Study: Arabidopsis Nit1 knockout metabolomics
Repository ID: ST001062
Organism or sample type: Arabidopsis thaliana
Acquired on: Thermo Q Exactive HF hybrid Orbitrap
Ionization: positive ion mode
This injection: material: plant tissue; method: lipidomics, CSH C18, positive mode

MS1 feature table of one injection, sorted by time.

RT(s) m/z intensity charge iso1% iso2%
462 854.690 2.4e6 1 54 18
462 192.163 1.6e6 2 16 -
462 766.652 1.3e6 1 60 -
462 192.169 1.0e6 2 15 -
462 859.644 1.0e6 1 58 -
462 192.414 9.3e5 - - -
462 1131.296 9.0e5 1 102 57
462 1130.297 7.8e5 - - -
462 192.420 5.5e5 - - -
462 750.629 5.2e5 - - -
462 1046.787 5.2e5 - - -
462 207.158 5.0e5 - - -
462 397.383 4.7e5 - - -
462 191.107 4.5e5 - - -
462 908.717 2.2e6 1 64 19
462 789.595 1.3e6 1 61 23
462 872.617 8.5e5 1 54 14
462 769.489 6.0e5 - - -
462 816.723 5.9e5 1 76 -
462 772.615 4.9e5 - - -
462 886.736 2.1e6 1 62 20
462 522.561 1.1e6 1 44 -
463 892.245 3.3e6 - - -
463 893.246 3.1e6 1 76 35
463 448.841 1.2e6 2 61 -
463 896.674 6.9e5 1 60 -
463 615.578 5.8e5 - - -
463 131.163 1.7e6 - - -
464 162.149 5.4e5 - - -
465 613.572 4.2e6 1 51 -
465 630.598 2.0e6 1 55 -
465 653.564 1.4e6 1 54 16
465 593.551 7.8e5 1 42 -
465 144.175 5.4e5 - - -
466 633.544 2.1e6 1 45 13
466 628.589 9.9e5 1 39 -
467 413.267 2.1e6 1 27 -
467 302.145 1.5e6 - - -
467 800.730 1.3e6 1 49 15
467 805.684 1.0e6 1 59 23
467 646.593 6.2e5 1 54 -
467 822.629 5.4e5 1 26 -
467 226.952 5.1e5 - - -
467 371.241 4.7e5 - - -
468 392.778 1.0e6 - - -
468 279.153 6.1e5 - - -
468 722.646 7.4e5 1 50 9
468 821.628 7.3e5 - - -
468 789.617 7.0e5 1 67 -
468 749.624 6.8e5 - - -
468 1164.840 5.1e5 1 61 13
468 816.674 4.9e5 1 46 -
468 785.665 4.7e5 1 48 -
468 436.342 4.7e5 - - -
469 640.602 5.1e5 - - -
469 835.644 2.3e6 1 55 -
470 784.550 3.8e6 1 50 14
470 775.680 3.0e6 1 53 16
470 830.688 2.2e6 1 55 15
470 770.725 1.8e6 1 54 13
470 618.619 1.6e6 1 47 -
470 209.081 9.3e5 - - -
470 395.368 7.6e5 1 32 41
470 191.071 6.9e5 - - -
470 247.167 6.0e5 - - -
470 753.697 4.4e5 1 57 -
471 694.673 6.1e5 1 53 -
471 690.639 2.5e6 - - -
471 575.504 8.5e5 - - -
471 787.601 6.2e5 1 53 -
471 425.290 6.1e5 - - -
471 735.688 5.7e5 - - -
471 1033.844 5.1e5 1 32 -
471 736.688 4.8e5 1 39 -
471 808.549 4.5e5 - - -
471 407.280 4.5e5 - - -
472 214.074 5.8e5 - - -
472 214.102 1.6e6 - - -
472 397.383 4.7e6 1 31 5
472 710.666 2.7e6 1 43 -
472 782.646 2.2e6 1 56 -
472 854.665 1.3e6 1 47 -
472 691.641 1.2e6 1 28 -
472 813.623 1.1e6 1 53 22
472 1002.774 1.0e6 1 57 28
472 632.598 8.3e5 1 45 -
472 681.660 7.1e5 1 24 -
472 765.618 5.4e5 1 39 -
472 409.383 4.8e5 1 38 -
472 1032.841 4.7e5 - - -
473 212.238 8.8e5 - - -
473 586.593 7.5e5 1 43 -
473 144.175 5.3e5 - - -
474 163.133 1.9e6 - - -
474 680.656 1.5e6 - - -
474 595.473 1.0e6 1 42 -
474 747.608 7.5e5 1 64 -
474 1070.331 6.9e5 1 82 85
474 702.638 6.0e5 1 32 -
474 551.556 4.7e5 - - -
474 597.489 1.1e6 - - -
474 423.289 6.5e5 - - -
474 733.653 5.9e5 - - -
474 897.680 4.4e5 - - -
475 906.749 6.6e5 1 71 -
475 933.273 4.7e6 1 92 78
475 907.154 4.5e6 - - -
475 226.818 4.4e6 2 47 -
475 908.153 4.2e6 1 56 -
475 227.068 3.9e6 2 23 -
475 227.310 3.8e6 2 20 -
475 908.122 1.6e6 - - -
475 907.125 1.6e6 - - -
475 732.646 1.6e6 - - -
475 784.661 1.4e6 1 55 -
475 285.010 1.1e6 - - -
475 940.524 9.7e5 - - -
475 941.583 7.7e5 - - -
475 789.617 7.7e5 - - -
476 907.345 4.4e6 1 87 47
476 891.240 2.9e6 1 77 86
476 977.340 1.8e6 1 76 49
476 962.323 7.9e5 1 97 -
476 225.043 9.2e5 - - -
476 941.600 8.3e5 - - -
477 976.337 1.7e6 - - -
477 299.062 7.6e5 - - -
477 492.405 4.5e5 - - -
478 131.163 2.2e6 - - -
480 413.267 2.1e6 1 28 -
480 842.665 1.1e6 1 71 -
480 350.255 8.3e5 - - -
480 191.071 7.5e5 - - -
480 636.572 5.3e5 1 47 -
480 226.952 4.9e5 - - -
480 864.647 4.8e5 1 54 -
480 393.291 4.5e5 - - -
480 216.923 4.3e5 - - -
481 922.733 2.3e6 1 55 27
481 558.559 4.4e5 1 47 -
481 214.102 1.2e6 - - -
481 901.755 1.1e6 - - -
481 281.165 9.2e5 - - -
481 624.685 5.2e5 1 14 -
482 900.751 2.1e6 - - -
482 623.682 1.2e6 - - -
482 1032.840 5.5e5 - - -
482 902.757 4.7e5 - - -
483 862.693 1.6e6 1 63 22
483 784.662 1.1e6 1 62 26
483 236.168 2.2e6 - - -
483 1022.789 1.1e6 1 60 27
483 712.682 6.8e5 1 49 -
483 1027.743 4.5e5 1 64 -
484 670.637 2.6e6 - - -
484 618.619 1.6e6 1 52 -
484 817.682 1.3e6 - - -
484 160.652 1.3e6 - - -
484 160.899 8.5e5 - - -
484 883.036 7.6e5 2 123 -
484 1048.803 6.9e5 1 63 -
484 197.081 6.8e5 - - -
484 702.641 4.9e5 - - -
484 152.140 5.5e5 - - -
484 308.208 4.7e5 - - -
484 397.347 4.4e5 1 28 -
485 669.615 1.4e6 - - -
485 151.889 1.3e6 - - -
485 160.903 5.1e5 - - -
485 383.368 3.1e6 1 34 -
485 663.533 2.4e6 1 45 17
485 819.627 2.0e6 1 65 19
485 160.648 1.9e6 2 11 -
485 671.639 1.2e6 - - -
485 715.547 8.6e5 1 60 -
485 151.893 8.1e5 - - -
485 258.098 7.6e5 - - -
485 884.038 5.1e5 2 54 -
485 167.034 4.8e5 - - -
485 161.887 4.8e5 - - -
485 401.290 4.7e5 - - -
485 830.689 3.5e6 1 70 20
485 823.643 9.5e5 1 64 -
485 395.367 9.1e5 - - -
485 844.704 8.9e5 1 45 -
485 760.661 4.6e5 - - -
485 898.727 4.6e5 1 45 -
486 129.102 5.7e5 - - -
487 214.080 1.4e6 - - -
487 750.627 6.6e5 - - -
487 705.518 5.8e5 1 42 -
487 131.163 1.6e6 - - -
487 835.643 1.2e6 1 57 -
487 279.153 8.4e5 - - -
488 749.624 1.1e6 - - -
489 708.630 6.1e5 1 59 -
489 830.661 4.9e5 - - -
489 414.270 4.7e5 - - -
490 214.102 1.5e6 - - -
490 214.106 5.9e5 - - -
